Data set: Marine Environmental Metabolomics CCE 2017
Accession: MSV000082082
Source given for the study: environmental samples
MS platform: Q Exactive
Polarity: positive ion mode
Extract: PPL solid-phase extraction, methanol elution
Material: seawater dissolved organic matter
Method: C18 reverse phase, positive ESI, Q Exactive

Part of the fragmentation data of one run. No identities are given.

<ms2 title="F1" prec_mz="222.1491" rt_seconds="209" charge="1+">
<mz_array>79.0543 80.0497 91.0543 99.0441 105.0698 106.0652 108.0808 110.0965 122.0965 124.1123 133.0645 150.0914 176.0701 176.1065 176.1427 179.1067 194.1176 194.1541 204.1011 204.1384 205.1225 222.1490</mz_array>
<intensity_array>2 2 2 6 2 5 12 2 6 2 2 24 3 5 3 6 2 5 4 11 3 100</intensity_array>
</ms2>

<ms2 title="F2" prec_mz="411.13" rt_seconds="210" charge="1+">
<mz_array>215.1069 227.1074 243.1008 255.1015 257.1172 259.0957 273.1123 283.1003 283.1331 285.1119 301.1066 319.1184 329.1022 329.1391 347.1133 347.1515 365.1239 375.1046 375.1529 393.1137 393.1695 411.1293</mz_array>
<intensity_array>36 43 41 40 43 38 52 40 38 37 69 54 68 62 95 45 59 81 44 100 83 100</intensity_array>
</ms2>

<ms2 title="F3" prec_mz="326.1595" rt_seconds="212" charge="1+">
<mz_array>80.0497 88.0394 95.0856 102.0550 119.0857 126.0550 152.0707 157.1013 161.0963 191.1067 193.1224 202.1227 203.1067 220.1334 230.1177 248.1281 262.1437 266.1386 280.1540 308.1129 308.1491 326.1600</mz_array>
<intensity_array>9 29 10 10 4 10 8 5 11 9 4 12 5 14 6 13 6 52 20 7 10 100</intensity_array>
</ms2>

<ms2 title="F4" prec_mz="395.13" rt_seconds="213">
<mz_array>173.0964 211.1117 215.1063 227.1061 239.1080 241.1228 243.1019 257.1169 267.1041 285.1121 287.1285 289.1081 303.1230 313.1076 313.1439 331.1194 341.1027 349.1314 359.1130 359.1560 377.1248 377.1677</mz_array>
<intensity_array>23 23 27 28 25 30 29 34 27 48 24 28 36 50 34 73 24 51 57 29 100 38</intensity_array>
</ms2>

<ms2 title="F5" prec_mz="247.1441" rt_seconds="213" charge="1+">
<mz_array>145.1012 173.0961 186.1156 187.0749 201.0905 201.1396 229.0601 229.0964 229.1341 247.1444</mz_array>
<intensity_array>2 2 2 2 2 15 2 2 53 100</intensity_array>
</ms2>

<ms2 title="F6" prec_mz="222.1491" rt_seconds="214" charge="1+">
<mz_array>79.0544 80.0497 82.0654 99.0441 105.0701 106.0652 107.0856 108.0808 110.0966 122.0965 124.1122 133.0651 137.0962 150.0915 176.1434 179.1069 194.1178 194.1541 204.1024 204.1385 205.1225 222.1493</mz_array>
<intensity_array>3 3 2 6 2 5 2 14 3 7 2 2 2 29 3 6 3 6 2 10 3 100</intensity_array>
</ms2>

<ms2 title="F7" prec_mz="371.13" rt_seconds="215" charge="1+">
<mz_array>157.1012 159.0808 173.0966 175.1118 177.0913 189.0914 201.0910 215.1070 217.0860 219.1017 229.0863 243.1022 245.1165 247.0960 261.1121 271.0968 289.1069 293.1018 307.1180 317.1021 335.1135 353.1224</mz_array>
<intensity_array>45 38 38 34 37 41 51 47 34 42 36 65 43 40 76 45 100 37 98 54 95 73</intensity_array>
</ms2>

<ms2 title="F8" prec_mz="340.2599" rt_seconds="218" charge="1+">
<mz_array>96.0809 113.1074 114.0915 209.1651 226.1918 227.1758 322.2491 340.2595</mz_array>
<intensity_array>22 11 23 52 7 24 100 97</intensity_array>
</ms2>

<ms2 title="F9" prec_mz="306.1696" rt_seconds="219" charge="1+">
<mz_array>96.0808 119.0855 143.0859 173.0596 177.0915 191.0704 205.0859 214.0860 228.1385 253.1077 256.1332 260.1298 260.1640 270.1492 273.1366 274.0345 274.1437 288.0898 288.1252 288.1595 288.1942 306.1700</mz_array>
<intensity_array>12 2 2 1 1 2 3 2 7 1 11 2 5 1 2 1 21 1 3 17 1 100</intensity_array>
</ms2>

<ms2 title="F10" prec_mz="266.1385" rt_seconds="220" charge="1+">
<mz_array>80.0497 94.0653 95.0857 114.0551 119.0857 126.0551 131.0858 133.1014 145.1013 146.0964 152.0708 163.0756 174.1279 177.0914 191.1068 202.1227 220.0990 220.1336 230.1175 248.0921 248.1288 266.1393</mz_array>
<intensity_array>42 8 27 8 16 23 6 7 14 6 17 6 11 8 18 24 6 30 6 9 24 100</intensity_array>
</ms2>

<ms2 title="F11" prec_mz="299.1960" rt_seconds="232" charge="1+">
<mz_array>79.0544 81.0701 93.0699 95.0855 98.0601 107.0856 109.1013 116.0707 121.0649 121.1012 126.0548 131.0856 137.0962 148.1122 149.0963 166.1228 167.1068 235.0956 253.1064 264.1593 281.1855 299.1962</mz_array>
<intensity_array>3 8 9 7 21 5 5 10 11 13 3 7 5 6 37 8 13 4 4 14 11 100</intensity_array>
</ms2>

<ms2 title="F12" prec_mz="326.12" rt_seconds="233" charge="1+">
<mz_array>162.0914 206.0811 216.1018 218.1191 220.0965 234.1118 236.1272 245.1180 248.0918 262.1088 262.1441 264.1233 266.1022 280.1192 280.1543 290.1035 290.1395 308.1132 308.1498 308.1863 309.1324 326.1240</mz_array>
<intensity_array>18 28 7 4 7 7 6 4 65 14 6 4 100 13 7 14 7 36 16 7 5 37</intensity_array>
</ms2>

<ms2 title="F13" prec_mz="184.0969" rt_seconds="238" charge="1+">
<mz_array>110.0601 124.0758 138.0914 166.0864 184.0970</mz_array>
<intensity_array>5 100 24 26 60</intensity_array>
</ms2>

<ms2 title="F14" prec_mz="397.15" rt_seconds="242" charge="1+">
<mz_array>187.1125 199.1121 227.1076 241.1229 245.1174 259.0970 259.1317 269.1174 271.1327 273.1121 287.1276 297.1116 305.1015 305.1380 315.1223 333.0968 333.1335 343.1180 351.1455 361.1297 379.1398 397.1485</mz_array>
<intensity_array>31 33 43 35 42 33 28 49 37 41 65 40 28 35 100 30 93 48 52 81 96 76</intensity_array>
</ms2>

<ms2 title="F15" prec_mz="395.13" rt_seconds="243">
<mz_array>157.1014 171.1167 183.1169 211.1482 215.1070 225.1284 241.1222 243.1018 257.1170 267.1393 285.1120 285.1483 303.1227 313.1071 313.1429 331.1184 331.1544 349.1303 359.1137 359.1508 377.1192 377.1655</mz_array>
<intensity_array>44 40 40 86 42 38 38 42 47 38 65 49 44 55 59 88 50 76 67 63 100 50</intensity_array>
</ms2>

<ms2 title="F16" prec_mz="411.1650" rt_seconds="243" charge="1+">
<mz_array>231.1016 241.1228 255.1021 259.0963 269.1172 273.1121 283.1326 287.1273 301.1072 301.1430 311.1277 319.1186 329.1018 329.1388 347.1135 347.1502 357.1343 365.1201 375.1003 375.1475 393.1187 393.1629</mz_array>
<intensity_array>44 50 48 45 46 50 47 45 75 55 68 52 58 100 82 74 62 55 57 100 81 83</intensity_array>
</ms2>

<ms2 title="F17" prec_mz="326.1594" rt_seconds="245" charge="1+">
<mz_array>80.0485 95.0843 119.0856 133.1012 140.0706 147.1168 161.0962 166.0863 174.1276 175.1119 202.1225 203.1067 207.1383 220.1332 234.1486 248.1281 262.1434 280.1192 280.1538 308.1134 308.1497 326.1603</mz_array>
<intensity_array>21 15 8 14 15 9 16 16 8 18 16 13 18 10 11 10 16 12 100 16 10 87</intensity_array>
</ms2>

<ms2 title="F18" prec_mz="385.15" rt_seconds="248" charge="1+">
<mz_array>109.0651 161.0962 173.0961 177.0913 191.1069 201.0918 203.1068 215.1078 229.1220 257.1166 259.1322 261.1114 275.0909 275.1273 279.1224 285.1116 303.1222 321.0974 321.1336 331.1171 349.1289 367.1377</mz_array>
<intensity_array>37 37 38 37 44 41 45 51 53 51 42 50 40 73 36 58 100 40 90 71 97 86</intensity_array>
</ms2>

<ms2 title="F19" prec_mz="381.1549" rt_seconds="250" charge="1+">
<mz_array>173.0968 201.0912 211.1117 215.1073 227.1070 229.1223 243.1014 243.1384 253.1224 257.1172 271.1328 275.1283 299.1277 317.1024 317.1386 327.1230 335.1134 335.1503 345.1352 363.1070 363.1471 381.1576</mz_array>
<intensity_array>36 36 35 39 38 47 38 34 36 42 70 36 70 45 100 45 41 39 90 54 92 96</intensity_array>
</ms2>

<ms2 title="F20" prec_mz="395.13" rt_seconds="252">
<mz_array>211.1123 225.1275 227.1073 241.1229 243.1016 243.1373 257.1168 271.1327 285.1123 285.1486 303.1232 313.1064 313.1437 331.1184 331.1547 341.1395 349.1298 359.1140 359.1516 377.1248 377.1641 395.1338</mz_array>
<intensity_array>28 27 27 31 33 27 39 27 49 28 47 51 56 68 48 29 48 45 42 61 57 100</intensity_array>
</ms2>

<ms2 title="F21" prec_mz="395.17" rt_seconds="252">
<mz_array>211.1120 215.1065 229.1229 241.1218 243.1026 243.1375 257.1180 271.1303 285.1125 285.1484 303.1226 313.1069 313.1436 331.1184 331.1555 341.1392 349.1295 359.1135 359.1512 377.1253 377.1642 395.1758</mz_array>
<intensity_array>38 44 39 47 41 38 51 39 62 42 51 61 62 95 75 37 74 61 73 100 80 84</intensity_array>
</ms2>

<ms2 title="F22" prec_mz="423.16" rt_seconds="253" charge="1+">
<mz_array>157.1015 225.1279 227.1070 239.1079 241.1231 253.1219 257.1178 281.1173 295.1325 299.1282 313.1065 313.1434 331.1161 341.1021 341.1400 359.1096 359.1528 369.1346 377.1666 387.1463 405.1180 405.1629</mz_array>
<intensity_array>37 35 41 37 35 37 36 40 47 43 38 61 35 39 72 43 76 44 43 82 68 100</intensity_array>
</ms2>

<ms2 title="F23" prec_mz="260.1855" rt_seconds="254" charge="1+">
<mz_array>79.0545 80.0497 81.0701 93.0700 95.0856 105.0701 107.0856 110.0602 119.0858 121.1014 133.1014 145.1013 147.1170 161.1328 163.1119 178.1591 189.1275 206.1542 207.1382 224.1648 242.1752 260.1864</mz_array>
<intensity_array>10 8 20 16 22 17 18 12 12 11 8 8 19 23 12 9 13 100 18 96 99 68</intensity_array>
</ms2>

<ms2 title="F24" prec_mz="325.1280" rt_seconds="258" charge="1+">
<mz_array>145.1014 173.0966 175.1124 177.0910 187.1117 191.1068 201.0909 203.1069 215.1072 217.1228 219.1017 233.1171 243.1018 247.0962 261.1124 265.1052 279.1234 289.1076 289.1431 307.1186 307.1562 325.1288</mz_array>
<intensity_array>43 57 34 37 54 46 41 35 74 38 65 69 57 36 100 33 78 69 44 94 41 99</intensity_array>
</ms2>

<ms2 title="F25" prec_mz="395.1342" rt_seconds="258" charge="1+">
<mz_array>199.1120 213.1277 215.1074 227.1071 229.1221 241.1225 243.1019 257.1171 285.1122 285.1483 303.1225 313.1068 313.1435 331.1177 331.1547 341.1398 349.1297 359.1136 359.1507 377.1244 377.1632 395.1329</mz_array>
<intensity_array>26 26 28 27 30 34 30 37 46 39 33 46 50 57 53 30 55 41 49 63 61 100</intensity_array>
</ms2>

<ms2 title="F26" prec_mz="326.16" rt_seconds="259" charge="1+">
<mz_array>80.0497 88.0395 95.0856 119.0857 133.1013 152.0708 161.0963 165.0913 175.1120 191.1067 193.1225 202.1227 203.1068 220.1333 230.1175 248.1282 266.1391 280.1541 294.1331 308.1138 308.1495 326.1601</mz_array>
<intensity_array>8 9 37 12 12 9 19 8 26 9 19 17 26 10 10 22 15 53 10 9 14 100</intensity_array>
</ms2>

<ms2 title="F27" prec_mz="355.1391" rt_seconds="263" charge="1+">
<mz_array>161.0961 173.0962 185.0964 189.0917 199.1119 203.1069 217.1227 227.1072 229.1221 231.1013 245.1171 249.1119 255.1014 263.1264 273.1124 291.1229 301.1071 309.1337 319.1180 319.1548 337.1289 355.1374</mz_array>
<intensity_array>29 31 31 29 34 48 43 39 43 45 63 31 29 38 92 97 37 48 79 27 100 48</intensity_array>
</ms2>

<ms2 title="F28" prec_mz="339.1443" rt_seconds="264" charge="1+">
<mz_array>145.1016 159.0808 159.1169 161.0963 173.0959 187.1120 201.1274 203.1066 215.1072 229.1223 233.1171 247.0957 247.1329 257.1176 261.1115 275.1283 293.1392 303.1230 303.1592 321.0999 321.1349 339.1456</mz_array>
<intensity_array>42 37 42 39 49 52 46 39 61 77 44 38 51 68 38 100 69 90 64 56 95 90</intensity_array>
</ms2>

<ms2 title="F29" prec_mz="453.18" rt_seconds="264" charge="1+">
<mz_array>109.0647 123.0808 201.0916 227.1083 241.1224 253.1233 283.1325 325.1439 329.1395 343.1178 343.1548 353.1381 357.1359 371.1500 389.1148 389.1660 399.1440 417.1573 435.1242 435.1768 447.3470 453.1810</mz_array>
<intensity_array>40 42 42 40 45 41 51 53 38 37 52 55 37 94 67 90 52 100 49 79 63 73</intensity_array>
</ms2>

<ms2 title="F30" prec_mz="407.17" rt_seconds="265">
<mz_array>227.1069 241.1226 253.1227 269.1188 279.1382 283.1326 297.1121 297.1485 301.1434 315.1226 315.1592 325.1070 325.1436 343.1184 343.1553 361.1258 361.1709 371.1060 371.1519 389.1247 389.1684 407.1748</mz_array>
<intensity_array>31 31 26 31 27 28 31 33 30 32 27 27 38 38 50 40 30 26 49 56 58 100</intensity_array>
</ms2>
